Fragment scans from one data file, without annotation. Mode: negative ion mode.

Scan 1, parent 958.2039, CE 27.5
strong (>30%): 283.025 526.099
medium (5-30%): 227.035 255.030 284.029 403.067 527.102
weak (<5%): 325.034

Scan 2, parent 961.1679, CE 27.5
strong (>30%): 243.029 271.025 283.025 301.035 329.030 961.167
medium (5-30%): 229.014 242.021 255.030 258.017 259.024 270.017 272.031 273.041 285.039 299.019 311.021 313.034 331.045 407.041 437.052 823.138 841.126
weak (<5%): 71.094 137.023 241.014 284.030 365.028 373.057 377.027 378.040 379.044 419.059 583.045 613.063 842.132

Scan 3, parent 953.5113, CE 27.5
strong (>30%): 71.013 72.992 115.003 291.197 309.207
medium (5-30%): 133.013 253.093 310.211 545.297 837.500 838.503 935.500 953.514
weak (<5%): 89.023 101.023 116.928 165.128 197.117 235.082 247.207 292.200 296.231 527.286 546.298 819.489

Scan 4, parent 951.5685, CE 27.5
strong (>30%): 277.217 293.212 397.135
medium (5-30%): 71.013 89.023 101.023 113.023 195.139 275.201 294.216 415.146
weak (<5%): 87.007 119.034 125.023 179.055 223.134 235.082 379.124

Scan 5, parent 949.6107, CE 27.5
strong (>30%): 255.233 295.228 397.135
medium (5-30%): 71.013 89.023 101.023 125.023 195.138 235.082 277.217 296.231 415.146 653.376
weak (<5%): 85.028 87.008 113.023 119.034 398.138

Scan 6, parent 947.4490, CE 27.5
strong (>30%): 197.118 947.449
medium (5-30%): 71.013 85.028 87.008 89.023 101.023 113.023 115.003 171.102 175.024 179.107 209.118 211.133 307.192 325.201 397.135 829.425 929.437
weak (<5%): 69.033 72.992 73.028 75.007 83.049 96.959 97.028 119.034 121.028 125.096 176.027 185.118 221.118 225.113 289.181 306.076 869.417

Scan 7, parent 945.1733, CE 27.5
strong (>30%): 243.029 271.025 283.025 299.020 301.035 945.173
medium (5-30%): 121.029 229.014 241.014 242.022 253.015 255.029 257.008 258.017 259.024 272.032 273.040 281.009 282.015 302.040 311.020 313.035 329.030 331.046 373.055 407.039 419.061 437.051 703.095 733.101 823.140 825.136 927.166
weak (<5%): 244.035 270.016 365.031

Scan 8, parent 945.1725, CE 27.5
strong (>30%): 243.029 271.025 283.025 299.020 301.036 329.030 945.172
medium (5-30%): 121.028 229.013 241.014 242.021 255.030 259.024 270.016 272.031 284.031 302.039 311.020 313.035 325.033 331.048 407.040 437.051 823.138 825.130
weak (<5%): 214.025 227.033 257.009 269.007 273.038 285.040 341.030 378.036 401.050 583.049 613.061

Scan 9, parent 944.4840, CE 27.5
strong (>30%): 71.013 116.927 223.134 224.138 277.217 278.220
medium (5-30%): 72.992 88.987 89.023 101.023 113.023 225.139 230.011 279.222 381.380 397.133 398.138 399.139 574.198

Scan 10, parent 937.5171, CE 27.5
strong (>30%): 71.013 72.992 115.003 133.013 291.196 293.212 309.207 545.297 821.505 937.518
medium (5-30%): 96.959 195.138 253.093 310.210 527.286 822.508 919.505
weak (<5%): 89.023 101.023 116.928 211.134 223.133 235.082 247.205 275.202 292.200 294.215 546.300 752.438 920.510

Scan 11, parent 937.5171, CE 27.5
strong (>30%): 71.013 291.197 293.212 309.207 545.297
medium (5-30%): 72.992 89.023 96.959 101.023 114.933 115.003 116.928 133.013 195.139 247.207 253.092 294.216 310.211 821.503 822.507 919.503 937.519
weak (<5%): 73.028 87.008 235.082 292.202 527.285 920.499

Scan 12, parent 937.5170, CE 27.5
strong (>30%): 71.013 72.992 115.003 133.013 291.197 293.213 309.207 821.506
medium (5-30%): 96.959 101.023 195.139 253.093 310.211 545.297 822.506 919.506 937.518
weak (<5%): 89.023 113.023 211.134 223.133 247.206 275.203 292.201 294.216 527.285 546.301 920.509

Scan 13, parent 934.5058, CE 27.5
strong (>30%): 71.013 87.008 89.023 101.023 113.023 171.102 181.123 197.118 207.102 225.113 243.123 291.197 292.200 309.206 310.211 311.221 397.134
medium (5-30%): 73.028 75.007 80.964 85.028 97.028 99.007 115.003 125.023 163.112 169.123 172.106 201.113 208.105 209.118 211.134 226.116 327.216 398.139 916.464

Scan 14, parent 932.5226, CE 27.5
strong (>30%): 71.013 79.956 80.964 96.959 223.133 293.213 397.134
medium (5-30%): 75.008 78.918 78.958 80.916 89.023 97.028 97.856 101.023 111.119 163.199 163.944 171.101 201.113 209.118 225.112 277.216 284.744 291.196 309.206 325.204 362.255 415.145 633.579 705.266

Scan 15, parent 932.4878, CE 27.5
strong (>30%): 71.013 87.008 96.959 101.023 111.008 113.023 115.003 171.102 175.024 209.118 211.133 225.113 291.196 309.208 341.233 397.135
medium (5-30%): 69.033 72.992 73.028 78.958 80.964 85.028 89.023 97.028 176.027 185.117 195.137 197.117 207.101 210.122 235.082 243.122 293.212 311.222 351.818 415.146

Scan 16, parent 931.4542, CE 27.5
strong (>30%): 71.013 75.007 87.008 115.003 175.024 197.118 309.207 813.427 931.454
medium (5-30%): 69.033 70.059 72.992 85.028 89.023 97.028 99.008 101.023 113.023 169.123 171.102 176.028 207.102 209.118 211.133 225.112 239.129 253.092 285.134 291.197 397.135 521.221 545.295 811.415 814.433 853.418
weak (<5%): 181.123

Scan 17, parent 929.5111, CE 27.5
strong (>30%): 211.133 277.217 397.135
medium (5-30%): 71.013 89.023 101.023 113.023 125.023 183.138 235.082 379.125 415.147 591.266 609.277
weak (<5%): 85.028 87.008 105.018 161.045 179.055 212.136 278.221 398.140

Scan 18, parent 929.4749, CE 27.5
strong (>30%): 115.003 175.024
medium (5-30%): 71.013 87.007 88.987 209.118 277.218
weak (<5%): 72.992 761.412

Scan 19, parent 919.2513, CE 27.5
strong (>30%): 285.040 461.072
medium (5-30%): 213.055 286.043 462.077
weak (<5%): 85.028 113.023 187.039

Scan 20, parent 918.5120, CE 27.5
strong (>30%): 71.012 79.956 80.964 89.023 101.023 183.138 225.007 291.197 309.207
medium (5-30%): 85.028 87.007 94.980 97.028 113.023 116.927 125.023 125.096 148.990 152.985 164.985 165.127 171.102 184.141 197.117 199.134 209.119 211.134 225.113 227.128 292.200 293.211 294.214 310.212 311.222 397.135 398.137

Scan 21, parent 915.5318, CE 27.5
strong (>30%): 71.013 171.102 209.118 291.197 309.207 327.218
medium (5-30%): 63.991 72.992 80.964 85.028 87.007 89.023 97.028 101.023 109.065 113.023 115.002 161.044 165.128 175.024 197.118 207.102 211.133 223.134 225.112 227.128 235.082 253.093 289.181 293.212 307.191 310.211 328.221 397.135 545.297 563.307

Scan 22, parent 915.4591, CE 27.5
strong (>30%): 129.018 135.029
medium (5-30%): 75.007 85.028 277.217
weak (<5%): 71.013

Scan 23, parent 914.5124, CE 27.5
strong (>30%): 88.987
medium (5-30%): 71.013 72.992 79.956 80.964 89.023 94.980 101.024 225.007 277.216 293.212 316.223
weak (<5%): 97.060 137.044 157.086

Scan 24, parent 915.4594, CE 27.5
strong (>30%): 197.118 915.459
medium (5-30%): 71.013 87.007 89.023 101.023 113.023 115.003 175.024 209.118 293.212 797.433
weak (<5%): 69.033 71.049 75.008 85.028 97.028 125.023 161.096 171.102 179.107 195.138 198.121 207.102 211.133 223.134 225.113 241.107 253.092 275.202 289.182 307.192 309.208 397.135 415.144 837.426

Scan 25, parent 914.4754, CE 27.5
strong (>30%): 71.012 75.007 80.964 89.023 211.134 277.218 291.197 309.206 397.134
medium (5-30%): 78.958 79.956 85.028 126.171 140.946 171.102 179.056 207.101 209.118 235.084 293.961 303.154 426.952 637.054 720.284

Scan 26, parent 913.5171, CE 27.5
strong (>30%): 223.133 291.197 309.207 397.135
medium (5-30%): 71.013 85.028 87.007 89.023 101.023 113.023 171.102 175.024 179.056 195.138 205.123 211.133 235.082 253.093 289.181 293.213 307.192 310.211 327.218 415.145 621.275 689.340 707.348
weak (<5%): 69.033 97.028 119.034 125.024 161.044 209.117 221.118 239.128 247.207

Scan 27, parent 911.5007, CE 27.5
strong (>30%): 75.007 209.118 289.181 307.192 309.207 325.201
medium (5-30%): 71.013 72.992 89.023 97.065 101.023 113.023 119.034 125.096 127.075 153.090 163.112 171.101 185.117 191.144 197.117 211.133 245.191 253.092 277.217 290.184 291.196 293.212 308.195 310.211 311.215 323.188 341.108 543.281 735.394 833.468

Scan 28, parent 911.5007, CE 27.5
strong (>30%): 75.007 209.118 289.181 307.192 309.207 325.201
medium (5-30%): 71.013 72.992 89.023 97.065 101.023 113.023 119.034 125.096 127.075 153.090 163.112 171.101 185.117 191.144 197.117 211.133 245.191 253.092 277.217 290.184 291.196 293.212 308.195 310.211 311.215 323.188 341.108 543.281 735.394 833.468

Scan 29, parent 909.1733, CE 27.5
strong (>30%): 301.035 477.067
medium (5-30%): 107.013 121.028 151.003 178.998 302.039 478.071
weak (<5%): 109.028 163.003 255.030

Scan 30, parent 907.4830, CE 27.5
strong (>30%): 116.927 307.191 325.202 327.218 543.281 853.497 907.485
medium (5-30%): 71.012 85.029 101.023 133.013 153.091 171.102 185.118 197.117 209.118 211.134 235.082 253.092 289.181 291.197 309.207 328.221 545.296 561.286 563.306 784.423 854.496 871.506 872.510
weak (<5%): 88.986 89.023 99.924 117.018 229.144 326.205

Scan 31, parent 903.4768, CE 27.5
strong (>30%): 80.964 903.479
medium (5-30%): 71.013 78.958 78.985 79.956 94.980 134.974 148.990 152.985 164.986 225.007
weak (<5%): 85.028 87.008 101.023 106.980 122.975 125.023 171.102 206.996 293.212

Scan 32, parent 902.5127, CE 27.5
strong (>30%): 71.012 79.956 80.964 89.023 101.023 113.023 171.102 199.133 201.113 209.118 225.112 277.217 278.220 293.212 397.137 398.138
medium (5-30%): 87.008 96.968 125.024 172.106 179.055 196.141 197.118 198.196 207.047 211.133 221.069 226.116 227.128 243.123 278.748 294.216 309.208 415.144 884.482

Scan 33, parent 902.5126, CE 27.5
strong (>30%): 79.956 80.964 225.007
medium (5-30%): 62.984 63.991 71.013 72.992 73.028 78.918 78.958 78.985 80.916 85.028 94.980 97.029 101.023 122.975 125.023 148.991 152.985 164.985 171.102 197.118 211.134 225.114 240.822 241.011 253.092 279.233 293.213 309.207 311.221 328.161 397.132 616.136

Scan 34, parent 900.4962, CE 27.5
strong (>30%): 62.984 62.991 63.991 71.013 80.964 277.217 309.207
medium (5-30%): 79.956 83.875 162.171 291.195 379.997

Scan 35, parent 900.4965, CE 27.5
strong (>30%): 71.012 80.964 197.118 207.102 279.233 293.212
medium (5-30%): 62.984 63.991 72.992 73.028 75.007 78.918 78.958 79.956 85.028 87.007 89.023 94.980 101.023 109.065 113.023 164.985 171.102 175.024 209.119 211.133 225.007 225.112 277.218 291.196 294.216 309.207 311.221 397.134 411.094 783.458

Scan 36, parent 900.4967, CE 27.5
strong (>30%): 79.956 80.964 225.007
medium (5-30%): 62.984 71.013 94.979 96.959 125.023 134.974 152.985 164.985 221.971 277.218 278.221 613.427 691.469 782.439

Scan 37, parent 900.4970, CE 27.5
strong (>30%): 62.984 71.012 75.007 79.956 80.964 87.008 96.959 115.003 171.102 175.024 197.117 225.006 277.217 278.220 309.208 397.134 782.444
medium (5-30%): 62.991 94.979 101.023 122.892 123.044 143.125 164.984 166.002 169.122 262.988 310.210 419.135 865.409

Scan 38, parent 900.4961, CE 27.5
strong (>30%): 71.013 79.956 80.964 225.007 225.113 277.216
medium (5-30%): 62.984 81.032 85.028 87.007 89.023 94.980 99.104 101.023 104.111 123.126 125.023 148.960 152.986 164.985 171.101 197.117 199.134 201.111 207.102 215.129 292.201 293.208 305.169 309.209 397.136 540.836 883.472

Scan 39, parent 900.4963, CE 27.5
strong (>30%): 80.964 277.217
medium (5-30%): 62.984 63.991 71.012 71.094 78.985 79.956 85.028 87.008 89.023 94.980 97.028 101.023 122.975 125.023 134.974 152.986 164.985 171.102 201.113 207.103 222.260 225.008 225.112 260.235 274.071 293.211 391.826 397.135 474.232 539.763 561.597 758.465

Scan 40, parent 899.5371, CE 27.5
strong (>30%): 71.013 80.964 171.102 211.133 225.008 253.093 291.196 293.212 309.207 327.218
medium (5-30%): 78.958 78.985 79.956 85.028 87.007 89.023 94.979 97.028 101.023 113.023 125.024 134.975 152.985 164.985 195.139 207.102 209.118 225.113 235.082 241.106 289.181 294.216 307.191 397.134 415.147 563.308

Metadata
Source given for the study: Bombax ceiba
Mass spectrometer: Q Exactive
Title: Reference metabolome of Bombax ceiba, several tissues, redundant spectra removed
